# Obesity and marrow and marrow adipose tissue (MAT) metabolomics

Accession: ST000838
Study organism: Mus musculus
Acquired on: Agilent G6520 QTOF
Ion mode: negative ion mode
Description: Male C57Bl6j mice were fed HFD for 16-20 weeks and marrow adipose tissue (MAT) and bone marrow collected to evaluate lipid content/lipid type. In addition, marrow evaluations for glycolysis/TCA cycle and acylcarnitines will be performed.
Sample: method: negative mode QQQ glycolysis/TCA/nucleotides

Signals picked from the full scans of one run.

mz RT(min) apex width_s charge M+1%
749.388 3.05 8.2e2 18 - -
351.224 3.07 1.5e3 14 - -
649.328 3.07 1.4e3 15 - -
737.371 3.07 1.2e3 28 1 52
667.325 3.07 1.0e3 14 - -
276.936 3.07 9.7e2 45 - -
573.292 3.07 8.4e2 15 - -
592.306 3.09 1.1e3 32 - -
246.055 3.09 9.0e2 52 - -
711.354 3.09 8.9e2 36 - -
394.979 3.09 8.3e2 67 - -
809.413 3.09 8.2e2 32 - -
683.322 3.09 7.8e2 16 - -
647.333 3.10 1.7e3 28 - -
421.231 3.10 1.0e3 8 - -
335.906 3.10 9.7e2 57 - -
675.360 3.10 9.1e2 7 - -
649.336 3.12 1.9e3 26 - -
723.370 3.12 1.6e3 30 - -
301.220 3.12 1.3e3 40 - -
707.366 3.12 1.2e3 31 1 42
725.364 3.12 9.6e2 35 - -
797.401 3.12 9.6e2 44 - -
537.247 3.12 8.7e2 10 - -
677.344 3.14 1.3e3 25 1 41
473.249 3.14 1.2e3 12 - -
619.310 3.14 1.2e3 14 1 50
527.264 3.14 9.0e2 6 - -
513.283 3.14 9.0e2 20 - -
813.409 3.14 8.4e2 26 - -
741.366 3.14 8.4e2 27 - -
691.359 3.15 1.3e3 36 - -
250.045 3.15 1.1e3 24 - -
781.400 3.15 1.1e3 28 - -
276.050 3.15 1.0e3 22 - -
388.141 3.15 9.8e2 44 - -
811.405 3.15 8.0e2 16 - -
515.276 3.17 1.5e3 25 - -
119.026 3.17 1.4e3 10 - -
617.319 3.17 1.1e3 19 - -
212.932 3.17 9.2e2 90 - -
253.018 3.17 9.1e2 25 - -
751.384 3.17 8.4e2 32 - -
767.381 3.17 7.9e2 4 - -
783.393 3.17 7.8e2 56 - -
262.070 3.17 7.7e2 8 - -
535.253 3.19 1.6e3 17 - -
387.172 3.19 1.6e3 11 - -
651.327 3.19 1.3e3 42 1 43
587.329 3.19 1.3e3 35 - -
721.366 3.19 1.2e3 36 - -
739.376 3.20 1.5e3 28 - -
695.349 3.20 1.1e3 25 1 38
693.354 3.20 1.1e3 13 - -
615.311 3.20 7.7e2 17 - -
575.297 3.22 1.6e3 32 1 46
551.267 3.22 1.3e3 10 - -
470.256 3.22 1.3e3 83 - -
250.040 3.22 1.3e3 5 - -
559.287 3.22 1.3e3 19 - -
505.258 3.22 1.2e3 16 - -
709.365 3.22 1.2e3 26 - -
753.378 3.22 1.1e3 27 - -
573.296 3.22 1.1e3 23 - -
631.323 3.22 1.0e3 25 1 42
493.237 3.22 9.4e2 8 - -
443.215 3.22 9.0e2 17 - -
501.263 3.24 1.7e3 42 - -
633.326 3.24 1.4e3 25 - -
589.296 3.24 1.3e3 10 - -
269.230 3.24 1.2e3 9 - -
435.186 3.24 8.1e2 13 - -
611.279 3.24 7.9e2 19 - -
341.036 3.24 7.7e2 65 - -
605.306 3.25 1.6e3 15 - -
561.289 3.25 1.6e3 33 - -
265.149 3.25 1.2e3 37 - -
331.104 3.25 1.1e3 7 - -
297.032 3.25 8.2e2 14 - -
171.139 3.27 1.4e3 43 - -
619.320 3.27 1.3e3 31 - -
679.344 3.27 1.2e3 42 - -
488.267 3.27 9.6e2 25 - -
557.280 3.27 8.8e2 17 - -
577.294 3.29 1.6e3 26 - -
545.282 3.29 1.2e3 29 - -
635.330 3.30 1.8e3 33 1 41
681.338 3.30 1.5e3 24 - -
625.302 3.30 1.3e3 11 - -
380.979 3.30 1.3e3 30 - -
603.308 3.30 1.1e3 30 - -
472.247 3.30 8.3e2 26 - -
445.219 3.32 1.8e3 16 - -
755.373 3.32 1.2e3 38 1 48
509.225 3.32 8.0e2 9 - -
605.314 3.34 1.5e3 30 - -
549.270 3.34 1.5e3 12 - -
679.352 3.34 1.3e3 30 - -
667.333 3.34 1.3e3 28 - -
723.377 3.34 1.2e3 11 - -
